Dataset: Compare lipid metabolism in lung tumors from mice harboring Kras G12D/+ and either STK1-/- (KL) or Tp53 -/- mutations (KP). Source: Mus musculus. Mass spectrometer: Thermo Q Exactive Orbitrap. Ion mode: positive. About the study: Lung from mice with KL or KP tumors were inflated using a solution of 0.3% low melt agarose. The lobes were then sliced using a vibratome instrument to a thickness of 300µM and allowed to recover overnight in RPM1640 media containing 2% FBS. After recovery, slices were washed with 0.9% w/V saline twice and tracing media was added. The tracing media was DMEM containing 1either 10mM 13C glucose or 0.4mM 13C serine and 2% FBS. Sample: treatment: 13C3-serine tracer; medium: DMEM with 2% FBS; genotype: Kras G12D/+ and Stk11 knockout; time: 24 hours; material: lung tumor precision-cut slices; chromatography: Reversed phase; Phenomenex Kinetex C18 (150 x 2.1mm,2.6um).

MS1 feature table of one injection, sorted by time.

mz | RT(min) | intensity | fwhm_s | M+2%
1000.833 | 13.06 | 1.6e6 | 26 | -
756.592 | 13.06 | 1.5e6 | 7 | -
829.679 | 13.06 | 1.2e6 | 11 | -
934.783 | 13.06 | 1.1e6 | 13 | -
792.699 | 13.06 | 9.3e5 | 15 | -
765.680 | 13.06 | 6.7e5 | 17 | -
655.470 | 13.06 | 4.3e6 | 5 | -
848.653 | 13.06 | 4.0e6 | 9 | 20
780.554 | 13.06 | 8.5e5 | 16 | -
1048.758 | 13.06 | 6.9e5 | 5 | -
798.638 | 13.07 | 4.7e6 | 11 | -
1276.354 | 13.07 | 1.9e6 | 11 | -
767.687 | 13.07 | 1.8e6 | 12 | 26
810.682 | 13.07 | 1.2e6 | 6 | -
878.684 | 13.07 | 1.0e6 | 6 | -
646.540 | 13.07 | 9.9e5 | 7 | -
1257.007 | 13.07 | 5.8e5 | 2 | -
782.650 | 13.07 | 5.7e5 | 6 | -
704.559 | 13.08 | 3.2e6 | 7 | -
804.591 | 13.08 | 2.7e6 | 19 | -
884.797 | 13.08 | 2.0e6 | 18 | -
748.611 | 13.08 | 1.9e6 | 4 | -
859.667 | 13.08 | 8.9e5 | 8 | 46
754.537 | 13.08 | 8.1e5 | 20 | -
676.562 | 13.08 | 7.5e5 | 5 | -
664.551 | 13.08 | 6.2e5 | 7 | -
572.525 | 13.09 | 3.3e6 | 4 | -
646.604 | 13.09 | 2.8e6 | 6 | -
592.530 | 13.09 | 1.9e6 | 5 | -
764.676 | 13.09 | 1.2e6 | 13 | -
783.600 | 13.09 | 8.2e5 | 4 | -
1232.004 | 13.09 | 7.6e5 | 5 | -
770.651 | 13.09 | 7.4e5 | 18 | -
537.488 | 13.10 | 6.6e6 | 6 | 8
642.546 | 13.10 | 3.3e6 | 5 | -
867.718 | 13.10 | 2.8e6 | 26 | -
799.606 | 13.10 | 1.4e6 | 8 | -
694.598 | 13.10 | 1.3e6 | 7 | -
699.553 | 13.10 | 1.2e6 | 6 | -
1034.911 | 13.10 | 7.9e5 | 19 | -
518.369 | 13.10 | 6.9e5 | 19 | -
819.708 | 13.10 | 6.9e5 | 9 | -
666.580 | 13.11 | 4.4e6 | 6 | 17
649.519 | 13.11 | 3.6e6 | 6 | 12
705.485 | 13.11 | 1.5e6 | 4 | -
652.562 | 13.11 | 7.4e5 | 4 | -
631.470 | 13.12 | 6.0e6 | 5 | -
782.597 | 13.12 | 3.8e6 | 5 | -
756.552 | 13.12 | 2.7e6 | 19 | -
1277.355 | 13.12 | 2.3e6 | 10 | 90
1208.003 | 13.12 | 2.1e6 | 5 | 35
931.773 | 13.12 | 2.1e6 | 17 | -
886.630 | 13.12 | 1.4e6 | 5 | -
622.540 | 13.12 | 1.3e6 | 6 | -
624.520 | 13.12 | 1.0e6 | 5 | -
844.620 | 13.12 | 8.6e5 | 7 | -
865.764 | 13.12 | 8.0e5 | 19 | -
682.554 | 13.12 | 7.5e5 | 4 | -
640.551 | 13.12 | 7.1e5 | 6 | -
947.747 | 13.12 | 6.4e5 | 17 | -
704.578 | 13.12 | 5.7e5 | 13 | -
821.651 | 13.13 | 1.6e6 | 10 | -
739.527 | 13.13 | 1.4e6 | 5 | -
887.746 | 13.13 | 1.0e6 | 18 | -
647.502 | 13.13 | 6.4e5 | 5 | -
717.545 | 13.13 | 6.3e5 | 6 | -
885.801 | 13.13 | 9.6e5 | 18 | -
533.493 | 13.13 | 8.4e5 | 7 | -
706.575 | 13.13 | 7.0e5 | 6 | -
1122.774 | 13.14 | 3.3e6 | 6 | -
1177.830 | 13.15 | 6.0e5 | 5 | -
836.670 | 13.16 | 3.8e6 | 6 | -
791.696 | 13.16 | 2.4e6 | 19 | -
588.552 | 13.16 | 9.8e5 | 6 | -
872.617 | 13.18 | 1.6e6 | 6 | -
954.852 | 13.18 | 1.3e6 | 20 | -
957.865 | 13.18 | 1.1e6 | 25 | -
561.524 | 13.18 | 7.5e5 | 19 | -
974.752 | 13.18 | 6.9e5 | 5 | -
589.556 | 13.18 | 6.4e5 | 5 | -
771.609 | 13.18 | 6.4e5 | 8 | -
802.632 | 13.19 | 6.3e6 | 9 | -
782.603 | 13.19 | 6.0e6 | 5 | -
772.622 | 13.19 | 5.6e6 | 8 | -
914.664 | 13.19 | 4.0e6 | 7 | -
587.549 | 13.19 | 1.8e6 | 7 | -
672.556 | 13.19 | 1.2e6 | 14 | -
784.585 | 13.19 | 1.0e6 | 10 | -
1341.898 | 13.19 | 6.4e5 | 6 | -
622.604 | 13.19 | 6.4e5 | 4 | -
670.562 | 13.19 | 6.3e5 | 6 | -
745.595 | 13.19 | 6.0e5 | 4 | -
621.601 | 13.19 | 6.0e5 | 5 | -
984.896 | 13.20 | 1.7e6 | 23 | -
802.573 | 13.20 | 2.5e6 | 7 | -
711.575 | 13.21 | 4.2e6 | 13 | -
698.255 | 13.21 | 3.6e6 | 5 | 38
806.607 | 13.21 | 3.1e6 | 7 | -
664.624 | 13.21 | 2.8e6 | 6 | -
722.681 | 13.21 | 2.4e6 | 23 | -
